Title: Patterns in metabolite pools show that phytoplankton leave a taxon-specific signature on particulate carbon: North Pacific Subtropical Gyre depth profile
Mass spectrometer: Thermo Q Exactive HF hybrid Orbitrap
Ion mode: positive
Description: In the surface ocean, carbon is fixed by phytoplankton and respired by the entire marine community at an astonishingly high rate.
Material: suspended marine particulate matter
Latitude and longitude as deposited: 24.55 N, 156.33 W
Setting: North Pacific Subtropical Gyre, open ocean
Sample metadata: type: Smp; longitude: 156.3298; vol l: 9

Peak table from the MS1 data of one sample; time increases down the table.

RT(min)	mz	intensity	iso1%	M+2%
4.59	110.060	2.2e5	-	-
4.59	168.066	1.7e5	-	-
4.59	124.040	1.4e5	-	-
4.59	96.045	1.4e5	-	-
4.59	125.060	8.8e4	-	-
4.59	112.040	7.0e4	-	-
4.59	186.076	6.3e4	-	-
4.59	177.055	5.1e4	-	-
4.59	153.055	4.5e4	-	-
4.59	154.086	4.2e4	-	-
4.59	151.076	4.2e4	-	-
4.59	177.128	3.9e4	-	-
4.59	180.054	1.2e5	-	-
4.59	303.144	1.1e5	-	-
4.59	340.260	6.3e4	-	-
4.59	355.139	4.5e4	-	-
4.59	381.138	4.2e4	-	-
4.60	382.207	8.5e4	-	-
4.60	364.197	6.1e4	-	-
4.60	357.116	4.2e4	-	-
4.60	401.179	1.1e5	-	-
4.60	424.254	6.0e4	-	-
4.60	359.110	4.1e4	-	-
4.61	111.021	3.8e5	-	-
4.61	396.223	9.7e4	-	-
4.61	361.186	4.2e4	-	-
4.61	450.234	4.1e4	-	-
4.64	340.197	5.4e4	-	-
4.66	216.095	8.0e4	-	-
4.67	123.046	7.8e4	-	-
4.68	496.763	6.0e4	48	-
4.69	111.021	3.8e5	-	-
4.69	524.235	4.8e4	-	-
4.70	141.047	3.3e5	-	-
4.70	111.044	1.9e5	-	-
4.70	129.055	1.3e5	-	-
4.70	113.024	1.3e5	-	-
4.70	145.050	1.2e5	-	-
4.70	115.039	1.0e5	-	-
4.70	126.055	7.5e4	-	-
4.70	141.055	4.9e4	-	-
4.70	467.179	1.6e5	20	-
4.70	111.522	4.0e4	-	-
4.71	234.093	2.6e5	22	-
4.71	538.270	1.2e5	55	-
4.71	488.271	5.6e4	-	-
4.75	156.991	2.1e5	-	-
4.76	111.021	3.6e5	-	-
4.76	308.171	1.1e5	-	-
4.76	291.144	5.1e4	-	-
4.76	313.126	2.3e5	13	-
4.76	336.202	1.4e5	18	-
4.77	197.117	7.4e4	-	-
4.77	171.102	4.7e4	-	-
4.77	173.117	4.1e4	-	-
4.77	111.044	2.6e5	-	-
4.77	141.047	2.5e5	-	-
4.77	129.055	1.5e5	-	-
4.77	99.045	1.1e5	-	-
4.77	115.039	1.1e5	-	-
4.77	145.050	9.3e4	-	-
4.77	109.029	8.7e4	-	-
4.77	426.709	7.9e4	33	-
4.77	364.233	5.4e4	-	-
4.78	166.080	6.2e4	-	-
4.81	111.021	3.8e5	-	-
4.81	389.857	4.7e4	84	-
4.81	401.179	4.2e4	-	-
4.81	396.223	4.0e4	-	-
4.82	127.039	6.0e5	-	-
4.82	111.044	1.7e5	-	-
4.83	134.071	4.7e4	-	-
4.84	111.021	3.8e5	-	-
4.85	295.178	1.1e5	20	-
4.85	442.229	9.0e4	-	-
4.85	447.184	7.7e4	-	-
4.85	419.192	5.8e4	-	-
4.85	482.261	5.6e4	-	-
4.85	392.228	5.1e4	-	-
4.86	506.260	4.8e4	-	-
4.89	135.097	2.1e5	-	-
4.90	145.050	6.5e4	-	-
4.91	111.021	3.6e5	-	-
4.91	134.090	2.4e5	-	-
4.91	216.096	8.1e4	-	-
4.91	123.046	7.4e4	-	-
4.92	489.197	6.3e4	-	-
4.92	151.558	5.2e4	-	-
4.93	160.060	4.2e4	-	-
4.94	180.094	2.6e5	-	-
4.94	301.102	6.4e4	-	-
4.94	163.579	5.2e4	-	-
4.94	440.171	4.3e4	-	-
4.94	182.108	6.0e5	11	-
4.94	151.055	4.1e5	11	-
4.94	133.084	3.4e5	-	-
4.94	317.075	1.5e5	-	-
4.94	277.056	9.9e4	-	-
4.94	172.070	7.9e4	-	-
4.94	197.097	6.3e4	-	-
4.94	281.027	4.2e4	-	-
4.95	151.092	6.2e5	9	-
4.95	306.081	1.9e5	-	-
4.95	136.100	1.5e5	-	-
4.95	265.055	1.2e5	-	-
4.95	296.053	4.9e4	-	-
4.95	122.089	4.6e4	-	-
4.95	215.063	3.9e4	-	-
4.95	180.096	2.5e5	-	-
4.95	237.083	5.3e4	-	-
4.95	111.522	4.6e4	-	-
4.95	213.092	4.3e4	-	-
4.97	111.021	3.7e5	-	-
4.97	171.065	5.3e4	-	-
5.00	313.155	9.6e4	25	-
5.00	361.186	5.2e4	-	-
5.00	150.085	1.5e5	-	-
5.00	123.097	6.7e4	-	-
5.00	401.179	6.6e4	-	-
5.00	152.095	5.3e4	-	-
5.01	396.223	8.5e4	-	-
5.01	424.255	5.4e4	-	-
5.01	260.165	4.3e4	-	-
5.02	298.614	8.2e4	-	-
5.03	537.253	2.8e5	21	-
5.03	515.271	1.9e5	23	-
5.03	560.329	1.7e5	27	-
5.03	177.055	6.3e4	-	-
5.03	391.227	5.9e4	-	-
5.03	197.020	4.3e4	-	-
5.03	368.161	4.1e4	-	-
5.05	428.250	4.8e4	-	-
5.06	223.138	4.0e4	-	-
5.07	123.046	7.7e4	-	-
5.07	382.208	4.0e4	-	-
5.08	111.021	3.8e5	-	-
5.09	284.058	4.5e4	-	-
5.09	221.060	4.3e4	-	-
5.09	309.112	4.2e4	-	-
5.09	175.573	6.0e4	-	-
5.10	489.936	8.1e4	70	-
5.10	155.060	5.3e4	-	-
5.10	443.192	5.0e4	-	-
5.10	461.202	4.8e4	-	-
5.10	506.261	4.5e4	-	-
5.10	376.197	4.1e4	-	-
5.10	123.046	7.8e4	-	-
5.10	478.229	6.1e4	-	-
5.10	274.202	5.5e4	-	-
5.12	141.047	2.2e5	-	-
5.12	245.139	1.6e5	-	-
5.12	285.131	4.7e4	-	-
5.13	195.082	1.1e5	-	-
5.13	227.128	5.8e4	-	-
5.13	480.601	1.6e5	80	-
5.13	332.171	9.7e4	-	-
5.13	145.050	7.6e4	-	-
5.15	111.044	2.6e5	-	-
5.15	115.039	1.1e5	-	-
5.15	129.055	1.0e5	-	-
5.15	99.045	9.4e4	-	-
5.15	123.046	7.1e4	-	-
5.15	109.029	5.6e4	-	-
5.16	497.204	5.5e4	-	-
5.16	152.017	7.6e4	-	-
5.17	188.564	1.3e5	-	-
5.18	371.132	1.0e5	-	-
5.18	366.176	8.6e4	-	-
5.18	505.226	6.0e4	-	-
5.18	394.208	4.9e4	-	-
5.18	318.182	4.5e4	-	-
5.18	500.271	4.1e4	-	-
5.19	111.021	3.7e5	-	-
5.19	197.020	4.0e4	-	-
5.20	188.564	1.5e5	-	-
5.20	123.046	7.1e4	-	-
5.22	127.039	5.0e5	-	-
5.22	111.044	1.4e5	-	-
5.22	180.096	4.5e4	-	-
5.23	188.564	1.6e5	-	-
5.24	123.046	7.9e4	-	-
5.24	111.021	3.5e5	-	-
5.25	123.046	8.2e4	-	-
5.28	111.021	3.5e5	-	-
5.28	111.044	2.3e5	-	-
5.28	129.055	1.1e5	-	-
5.28	109.029	4.4e4	-	-
5.28	276.984	4.8e4	-	-
5.29	365.134	8.0e4	39	-
5.29	145.050	7.3e4	-	-
5.30	141.047	2.1e5	11	-
5.30	123.046	7.7e4	-	-
5.30	184.133	5.0e4	-	-
5.31	202.144	5.2e4	-	-
5.31	433.248	4.9e4	-	-
5.31	111.021	3.6e5	-	-
5.31	436.218	6.8e4	-	-
5.31	535.239	5.6e4	30	-
5.32	188.564	1.3e5	-	-
5.32	401.181	1.3e5	19	-
